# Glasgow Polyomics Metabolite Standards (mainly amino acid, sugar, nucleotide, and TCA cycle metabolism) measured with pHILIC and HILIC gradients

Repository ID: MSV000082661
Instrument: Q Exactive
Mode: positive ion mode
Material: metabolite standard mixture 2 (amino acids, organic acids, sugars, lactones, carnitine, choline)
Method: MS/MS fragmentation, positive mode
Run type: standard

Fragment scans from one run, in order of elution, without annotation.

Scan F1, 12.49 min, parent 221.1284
MZ, relative abundance
53.0390, 132
79.0543, 195
88.0394, 158
91.0543, 480
103.0542, 134
104.0496, 103
105.0336, 208
106.0652, 560
116.0496, 267
118.0652, 366
119.0366, 211
119.0730, 106
130.0653, 199
131.0731, 154
132.0446, 180
132.0808, 149
147.0315, 138
147.0679, 419
147.0917, 186
148.0760, 106
157.0763, 158
162.0550, 468
162.0917, 231
172.0760, 117
175.0628, 94
190.0864, 999
193.0974, 398
221.1286, 263

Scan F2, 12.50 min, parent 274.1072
MZ, relative abundance
57.0702, 77
70.0653, 148
88.0759, 39
91.0542, 56
103.0543, 38
115.0544, 507
128.0622, 78
141.0701, 887
145.0648, 37
151.9487, 37
152.0626, 58
153.0703, 118
155.0855, 67
165.0701, 999
168.0574, 157
169.0652, 462
176.0005, 39
181.0650, 59
183.0807, 261
184.9825, 39
185.0530, 36
187.0757, 175
193.0654, 131
197.0601, 79
211.0757, 769
215.0711, 310
228.1023, 283
257.0812, 64

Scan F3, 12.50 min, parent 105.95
MZ, relative abundance
60.0447, 214
64.9275, 999
70.0651, 72
93.9071, 51

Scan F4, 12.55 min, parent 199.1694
MZ, relative abundance
53.0026, 121
55.0546, 186
57.0702, 24
67.0544, 20
68.0132, 29
69.0700, 999
71.0493, 30
83.0855, 36
111.1169, 365

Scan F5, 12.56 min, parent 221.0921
MZ, relative abundance
53.0390, 111
79.0543, 315
88.0394, 208
91.0543, 723
103.0542, 136
104.0498, 102
105.0336, 176
105.0699, 122
106.0652, 933
115.0543, 88
116.0496, 229
118.0652, 496
119.0366, 188
119.0731, 93
130.0653, 159
131.0730, 109
132.0445, 207
132.0809, 260
146.0602, 84
147.0317, 154
147.0680, 430
147.0918, 336
157.0759, 97
162.0551, 512
162.0915, 204
175.0631, 153
190.0863, 999
193.0974, 708

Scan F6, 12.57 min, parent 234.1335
MZ, relative abundance
53.0026, 33
55.0546, 27
56.0498, 909
57.0338, 254
68.0497, 46
68.9972, 48
69.0700, 28
70.0652, 40
84.0445, 548
84.0807, 22
85.0285, 34
104.0706, 999
118.0651, 24
119.0687, 27
124.8893, 23
129.0183, 49
130.0652, 39
130.0863, 37
132.0763, 61
133.0478, 28
133.0797, 39
145.0798, 28
147.0637, 159
161.0746, 28
175.0948, 98
176.0977, 129
188.1283, 111
234.1337, 158

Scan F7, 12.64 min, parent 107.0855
MZ, relative abundance
53.0390, 53
65.0388, 308
67.0544, 36
79.0543, 208
91.0543, 999
105.0700, 217
107.0856, 320

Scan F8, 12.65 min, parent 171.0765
MZ, relative abundance
54.0342, 32
55.0546, 27
68.0496, 67
72.0445, 60
81.0448, 55
84.0444, 39
95.0604, 417
96.0682, 999
97.0761, 214
125.0711, 428
171.0766, 503

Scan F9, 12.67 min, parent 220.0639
MZ, relative abundance
54.0343, 71
56.0499, 878
57.0338, 125
67.0544, 84
68.0496, 100
70.9950, 74
73.0107, 361
74.0237, 68
80.0496, 63
82.0652, 347
84.0444, 186
85.0107, 115
85.0285, 779
90.0373, 307
94.0652, 450
101.0056, 171
102.0550, 95
103.0214, 123
110.0601, 999
111.0264, 83
118.0319, 36
122.0601, 99
128.0529, 73
136.0429, 139
150.0777, 76
156.0479, 926
174.0587, 128
220.0641, 291

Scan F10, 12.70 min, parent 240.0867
MZ, relative abundance
53.0390, 77
55.0546, 34
69.0699, 42
70.0288, 46
79.0543, 337
80.0494, 71
88.0215, 188
91.0543, 35
93.0701, 31
103.0542, 33
105.0337, 27
105.0575, 39
106.0652, 999
120.0808, 196
133.0523, 954
134.0273, 22
134.0601, 917
146.0601, 152
148.0757, 878
152.0708, 21
162.0551, 362
176.0707, 950
204.0659, 561
222.0762, 373
240.0870, 135

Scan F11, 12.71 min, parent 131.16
MZ, relative abundance
53.0026, 57
54.0059, 43
57.9351, 88
72.9371, 16
85.0284, 32
88.1121, 396
89.1155, 649
102.9562, 13
113.9637, 35
115.9641, 139
116.9720, 115
131.1624, 999

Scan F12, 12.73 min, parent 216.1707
MZ, relative abundance
55.0546, 83
57.0451, 700
72.0808, 336
74.0713, 999
86.0964, 585
91.0542, 69
92.9003, 39
103.0542, 87
114.0552, 45
128.1182, 41
130.0652, 24
198.1601, 97
216.1708, 442

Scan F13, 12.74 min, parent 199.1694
MZ, relative abundance
53.0026, 109
55.0546, 187
57.0703, 20
68.0133, 24
69.0700, 999
71.0493, 28
83.0856, 35
111.1169, 312

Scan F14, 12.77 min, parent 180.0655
MZ, relative abundance
51.0234, 54
53.0390, 384
77.0386, 28
81.0335, 24
95.0492, 102
105.0336, 999
152.0623, 21

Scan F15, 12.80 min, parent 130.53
MZ, relative abundance
53.0026, 96
72.9372, 87
84.0445, 32
86.0964, 45
88.1121, 999
89.1154, 50
90.9478, 42
113.9638, 110

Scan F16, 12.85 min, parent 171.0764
MZ, relative abundance
54.0342, 22
55.0546, 64
56.0498, 29
68.0496, 56
69.0700, 29
72.0444, 128
81.0447, 58
83.0855, 31
84.0444, 97
89.0710, 55
95.0604, 412
96.0682, 999
97.0761, 183
125.0710, 409
130.0500, 31
171.0765, 494

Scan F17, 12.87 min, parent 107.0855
MZ, relative abundance
53.0390, 62
65.0388, 319
67.0544, 36
79.0543, 244
91.0543, 999
92.0621, 37
105.0700, 224
107.0856, 345

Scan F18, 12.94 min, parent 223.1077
MZ, relative abundance
53.0390, 31
55.0182, 164
65.0387, 26
81.0573, 36
92.0257, 20
92.0495, 121
93.0573, 277
105.0573, 40
108.0444, 40
108.0570, 38
109.0523, 133
117.0573, 100
121.0521, 29
123.0678, 31
124.0758, 999
133.0522, 75
136.0757, 512
148.0756, 29
160.0756, 89
166.0863, 488
178.0863, 282
206.0813, 27

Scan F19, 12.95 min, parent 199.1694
MZ, relative abundance
53.0026, 119
55.0546, 177
57.0702, 21
69.0700, 999
71.0493, 29
83.0855, 27
111.1169, 343

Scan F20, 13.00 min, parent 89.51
MZ, relative abundance
64.9634, 51
72.0445, 999
72.0808, 280

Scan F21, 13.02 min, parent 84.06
MZ, relative abundance
53.0026, 999
53.9977, 59
56.0498, 991
59.9180, 34
69.8924, 36
79.1057, 32

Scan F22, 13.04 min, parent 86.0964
MZ, relative abundance
53.0026, 102
56.0498, 150
57.0576, 278
58.0654, 54
67.0544, 14
69.0700, 499
70.0652, 15
86.0964, 999

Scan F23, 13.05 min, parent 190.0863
MZ, relative abundance
62.9293, 312
89.0385, 58
91.0417, 46
91.0543, 192
103.0542, 74
104.0496, 178
106.0651, 53
115.0544, 172
116.0495, 440
117.0699, 53
118.0652, 290
119.0367, 510
119.0729, 219
121.9662, 199
130.0654, 142
131.0731, 185
132.0444, 338
134.0601, 62
145.0648, 56
146.0600, 72
147.0316, 191
147.0679, 623
160.0394, 55
162.0549, 724
162.0915, 359
172.0757, 53
175.0630, 158
190.0863, 999

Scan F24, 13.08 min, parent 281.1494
MZ, relative abundance
55.0182, 264
58.0654, 120
91.0543, 171
94.0651, 127
106.0652, 609
108.0808, 106
117.0574, 100
118.0651, 341
119.0730, 371
120.0809, 300
121.0886, 230
132.0809, 323
133.0887, 491
134.0965, 94
144.0809, 92
146.0964, 195
148.0758, 999
148.1121, 355
164.1071, 228
166.0865, 154
176.1072, 110
178.0864, 397
192.1022, 165
194.1178, 663
204.1021, 125
220.0969, 165
220.1332, 225
264.1229, 204

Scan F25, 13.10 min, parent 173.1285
MZ, relative abundance
57.0576, 30
69.0700, 206
86.0964, 999
132.1019, 118

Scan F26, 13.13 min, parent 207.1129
MZ, relative abundance
79.0542, 26
91.0542, 63
103.0542, 48
104.0494, 70
106.0652, 39
115.0543, 82
116.0495, 237
118.0652, 95
119.0366, 206
119.0730, 78
130.0653, 72
131.0730, 123
132.0445, 156
133.0524, 51
134.0600, 39
144.0445, 34
145.0649, 26
146.0601, 45
147.0316, 124
147.0679, 394
148.0757, 69
160.0394, 50
162.0550, 476
162.0914, 220
172.0757, 82
175.0629, 92
190.0863, 999
207.1130, 126

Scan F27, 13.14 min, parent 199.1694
MZ, relative abundance
53.0026, 114
55.0546, 187
69.0700, 999
71.0492, 30
83.0855, 36
111.1169, 310

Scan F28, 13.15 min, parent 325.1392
MZ, relative abundance
80.0494, 21
106.0652, 21
119.0605, 66
120.0681, 54
132.0681, 39
133.0759, 76
135.0916, 47
136.0619, 37
147.0917, 337
148.0995, 500
149.1075, 115
161.1074, 300
162.1152, 53
165.1024, 123
173.1071, 22
175.0867, 199
175.1232, 56
177.1023, 37
189.1024, 52
193.0974, 354
206.1047, 40
207.1130, 999
219.1132, 42
247.1077, 42
252.1102, 60
265.1181, 47
325.1395, 594

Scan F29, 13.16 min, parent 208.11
MZ, relative abundance
84.9598, 41
91.0541, 47
92.0576, 51
105.0529, 50
116.0496, 93
116.0576, 55
117.0529, 186
118.0650, 37
119.0366, 91
119.0685, 72
120.0399, 141
120.0764, 65
131.0685, 56
132.0445, 48
132.0763, 101
133.0478, 112
147.0630, 36
147.0684, 81
148.0349, 91
148.0712, 340
149.0791, 58
161.0427, 38
162.0550, 118
163.0583, 433
163.0947, 220
173.0791, 76
176.0662, 104
191.0897, 999

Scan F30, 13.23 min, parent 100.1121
MZ, relative abundance
53.0026, 26
53.0390, 21
55.0546, 999
83.0855, 800
100.1121, 129
